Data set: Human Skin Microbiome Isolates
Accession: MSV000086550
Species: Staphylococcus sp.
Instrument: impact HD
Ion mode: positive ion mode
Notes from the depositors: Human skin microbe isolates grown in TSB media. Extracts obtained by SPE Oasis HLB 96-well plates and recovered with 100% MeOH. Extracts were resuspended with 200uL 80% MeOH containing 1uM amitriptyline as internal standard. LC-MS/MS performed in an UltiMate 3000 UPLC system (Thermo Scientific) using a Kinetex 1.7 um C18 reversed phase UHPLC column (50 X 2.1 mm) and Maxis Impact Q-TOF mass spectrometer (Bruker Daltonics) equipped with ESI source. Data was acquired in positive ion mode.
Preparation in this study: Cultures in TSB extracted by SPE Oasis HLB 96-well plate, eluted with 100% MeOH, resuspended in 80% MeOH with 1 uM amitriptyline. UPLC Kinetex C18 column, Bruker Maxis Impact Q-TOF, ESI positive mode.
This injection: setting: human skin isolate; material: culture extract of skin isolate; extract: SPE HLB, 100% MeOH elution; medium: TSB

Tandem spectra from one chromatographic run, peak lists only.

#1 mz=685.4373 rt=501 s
strong (>30%): 685.4373

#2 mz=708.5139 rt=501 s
strong (>30%): 664.4558 663.4543 608.3935 607.3895 552.3300 551.3272 495.2625
medium (5-30%): 665.4547 609.3958 553.3401 497.2703 496.2665 439.1996
weak (<5%): 440.1998 383.1324

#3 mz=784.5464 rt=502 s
strong (>30%): 663.4555 608.3901 607.3903 551.3259 495.2623 124.0566 122.0662 105.0372
medium (5-30%): 665.4562 664.4573 609.3950 552.3299 496.2669 439.1949 123.0696 106.0411
weak (<5%): 553.3337 125.0526

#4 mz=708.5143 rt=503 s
strong (>30%): 663.4529 608.3940 607.3907 552.3295 551.3261 495.2634
medium (5-30%): 665.4565 664.4581 609.3984 553.3339 497.2686 496.2647 439.1975
weak (<5%): 440.2040

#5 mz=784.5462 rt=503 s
strong (>30%): 663.4534 607.3881 551.3257 495.2650 124.0570 122.0661 105.0372
medium (5-30%): 664.4579 608.3931 552.3315 496.2638 439.1954 123.0707 106.0408
weak (<5%): 784.5483 665.4631 609.3943 553.3365 497.2702 125.0578

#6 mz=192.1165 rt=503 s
strong (>30%): 105.0376
medium (5-30%): 106.0407 103.0211 79.0168
weak (<5%): 134.0316

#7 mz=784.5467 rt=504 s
strong (>30%): 663.4543 607.3922 551.3275 495.2639 124.0573 122.0665 105.0375
medium (5-30%): 664.4566 608.3936 553.3329 552.3301 496.2637 123.0697 106.0410
weak (<5%): 665.4633 609.3896 439.1993 125.0550

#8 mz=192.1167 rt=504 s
strong (>30%): 105.0369 103.0206
medium (5-30%): 135.0153 107.0183 106.0400 79.0182

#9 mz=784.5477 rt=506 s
strong (>30%): 663.4556 607.3911 551.3267 495.2633 124.0571 122.0663 105.0377
medium (5-30%): 665.4651 664.4606 608.3933 552.3315 496.2697 439.1956 123.0696 106.0409
weak (<5%): 609.3991 553.3373 125.0577 103.0215

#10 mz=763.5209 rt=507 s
strong (>30%): 101.0378
medium (5-30%): 663.4608 607.3948 551.3228 194.9873 102.0940 102.0380
weak (<5%): 552.3267 495.2562 439.1993 98.0396

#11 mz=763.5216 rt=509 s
strong (>30%): 101.0377
medium (5-30%): 607.3843 551.3221 495.2651 102.0924 102.0420
weak (<5%): 663.4454 552.3295

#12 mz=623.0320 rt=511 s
strong (>30%): 623.0341 558.0172 540.0032 477.9855 393.9644
medium (5-30%): 541.0120 478.9832 475.9902 457.9765 455.9800 415.9636 413.9714 353.9469 352.9399 351.9487 331.9427 290.9124 289.9293 269.9221
weak (<5%): 395.9652

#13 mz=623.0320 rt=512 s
strong (>30%): 623.0319 540.0038 477.9852
medium (5-30%): 558.0170 541.0032 478.9885 475.9913 455.9818 415.9656 413.9702 411.9828 393.9613 351.9539 333.9338 331.9428 329.9486 289.9312 269.9218
weak (<5%): 476.9859 457.9860 395.9575 373.9609 353.9410

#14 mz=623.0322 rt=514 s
strong (>30%): 623.0335 558.0150 540.0018 477.9861
medium (5-30%): 541.0058 478.9762 475.9890 457.9733 455.9823 415.9629 413.9693 393.9633 351.9480 331.9435 289.9314
weak (<5%): 519.9961 353.9517 349.9538 329.9560 311.9388 291.9232 290.9148 287.9359 269.9190 167.9785

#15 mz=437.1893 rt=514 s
strong (>30%): 437.1875
medium (5-30%): 435.2598 435.2222 435.1883 267.1026 237.0941 176.0425 90.9399

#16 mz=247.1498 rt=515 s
strong (>30%): 124.0571
medium (5-30%): 165.0870 148.0610 107.0280 83.0234
weak (<5%): 125.0595

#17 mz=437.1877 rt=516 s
strong (>30%): 437.1879
medium (5-30%): 123.0107 105.0396

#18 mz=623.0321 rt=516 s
strong (>30%): 623.0324 558.0161 540.0054 477.9857
medium (5-30%): 559.0203 541.0114 478.9740 475.9880 457.9826 455.9830 415.9650 413.9692 393.9609 351.9487 331.9427 329.9450 291.9258 290.9171 289.9300 269.9214
weak (<5%): 395.9598 353.9444 352.9324 292.9113 288.9159 267.9263 248.9643

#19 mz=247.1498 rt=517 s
strong (>30%): 124.0572
medium (5-30%): 165.0886 148.0606 125.0601 107.0270
weak (<5%): 83.0251

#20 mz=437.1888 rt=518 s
strong (>30%): 437.1882
medium (5-30%): 435.1891 162.9744
weak (<5%): 237.0994

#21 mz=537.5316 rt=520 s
strong (>30%): 282.2651
medium (5-30%): 299.2914 283.2693 281.2826 256.2472 158.9389
weak (<5%): 300.2959 105.0378

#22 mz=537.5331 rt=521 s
strong (>30%): 283.2677 282.2654
medium (5-30%): 311.2780 300.2967 299.2940 281.2812 256.2466 158.9394 90.9427
weak (<5%): 284.2758

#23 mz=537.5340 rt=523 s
strong (>30%): 282.2656
medium (5-30%): 299.2925 283.2638 281.2822 256.2497
weak (<5%): 311.2834 226.9341 158.9398 105.0359

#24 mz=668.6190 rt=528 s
strong (>30%): 311.2813 283.2488
medium (5-30%): 668.6182 312.2859 284.2554 226.9337
weak (<5%): 473.2671 313.2865 309.2690 158.9360

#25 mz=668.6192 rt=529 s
strong (>30%): 311.2819 283.2483
medium (5-30%): 668.6167 312.2871 284.2522 226.9308 158.9371

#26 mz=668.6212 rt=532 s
strong (>30%): 311.2824 283.2494
medium (5-30%): 668.6176 312.2874 309.2645 284.2524 226.9348 158.9388
weak (<5%): 666.6039 473.2673 437.1938 285.2612 90.9424

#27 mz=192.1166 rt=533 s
strong (>30%): 105.0371
medium (5-30%): 135.0143 106.0402 103.0220 79.0172
weak (<5%): 192.1127 105.0132 104.0243

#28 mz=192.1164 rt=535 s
strong (>30%): 105.0371
medium (5-30%): 106.0411 103.0217 91.0183 79.0165
weak (<5%): 135.0165

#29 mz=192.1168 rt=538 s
strong (>30%): 105.0372
medium (5-30%): 106.0407 103.0218 95.0148 91.0199 79.0169
weak (<5%): 133.0350 77.0015

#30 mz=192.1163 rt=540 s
strong (>30%): 105.0371
medium (5-30%): 106.0402 103.0221 91.0190 79.0171 77.0018
weak (<5%): 135.0149

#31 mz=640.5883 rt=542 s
strong (>30%): 283.2490
medium (5-30%): 640.5833 312.2861 311.2860 284.2523 256.2179 255.2160 158.9373
weak (<5%): 226.9326 162.9775 123.0098

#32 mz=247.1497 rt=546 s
strong (>30%): 124.0574
medium (5-30%): 165.0895 148.0608 125.0608 107.0280
weak (<5%): 149.0641 83.0233

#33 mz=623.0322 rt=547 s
strong (>30%): 623.0319 558.0146 540.0039 477.9855 475.9892 393.9621
medium (5-30%): 541.0021 457.9805 455.9829 415.9666 413.9734 395.9614 391.9659 373.9559 351.9493 333.9386 331.9430 329.9460 311.9372 289.9298 247.9155
weak (<5%): 478.9751 416.9533 353.9485 291.9269 290.9134 287.9325 269.9242

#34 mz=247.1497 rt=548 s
strong (>30%): 124.0573
medium (5-30%): 165.0887 148.0603 125.0607 107.0285
weak (<5%): 83.0237

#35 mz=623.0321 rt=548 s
strong (>30%): 623.0319 558.0135 540.0042 477.9860
medium (5-30%): 541.0023 475.9894 457.9783 455.9804 415.9659 413.9696 393.9620 373.9528 353.9453 351.9500 331.9417 329.9458 311.9348 289.9287
weak (<5%): 478.9745 395.9605 391.9679 349.9531 333.9395 290.9159 287.9327

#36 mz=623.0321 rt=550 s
strong (>30%): 623.0305 558.0138 540.0037 477.9845
medium (5-30%): 541.0051 478.9779 475.9910 457.9791 455.9811 415.9649 413.9690 393.9632 353.9409 351.9503 331.9432 291.9234 289.9280
weak (<5%): 411.9735 395.9590 309.9391

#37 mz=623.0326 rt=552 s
strong (>30%): 623.0312 558.0167 540.0032 477.9861
medium (5-30%): 541.0053 494.0042 475.9897 455.9830 415.9651 413.9702 393.9642 351.9504 331.9431 329.9466 290.9164 287.9323 269.9242
weak (<5%): 478.9836 457.9756 395.9614 373.9512 291.9258 289.9291 125.9609

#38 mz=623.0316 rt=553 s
strong (>30%): 623.0316 558.0161 540.0045 477.9858
medium (5-30%): 541.0051 475.9879 457.9715 455.9813 415.9671 413.9692 395.9600 393.9626 351.9499 349.9524 331.9401 329.9483 289.9265
weak (<5%): 602.0218 391.9643 353.9476 352.9341 311.9356 290.9123 287.9309 226.9324

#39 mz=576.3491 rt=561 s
strong (>30%): 326.1942 251.1336 223.1361 211.1239 183.1261 110.0396
medium (5-30%): 576.3464 461.2837 439.2873 327.1987 252.1355 229.1371 224.1401 212.1272 206.1073 184.1285 178.1111 138.0386 116.0394 111.0425 70.0259
weak (<5%): 462.2800 433.2832 324.2224 179.1114 127.0553 86.0612

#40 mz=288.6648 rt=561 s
strong (>30%): 223.1364 178.1102 116.0396 110.0394
medium (5-30%): 251.1330 224.1379 206.1078 138.0388 111.0427 86.0601 70.0265
weak (<5%): 252.1371 179.1148 95.0256 93.0099 83.0245
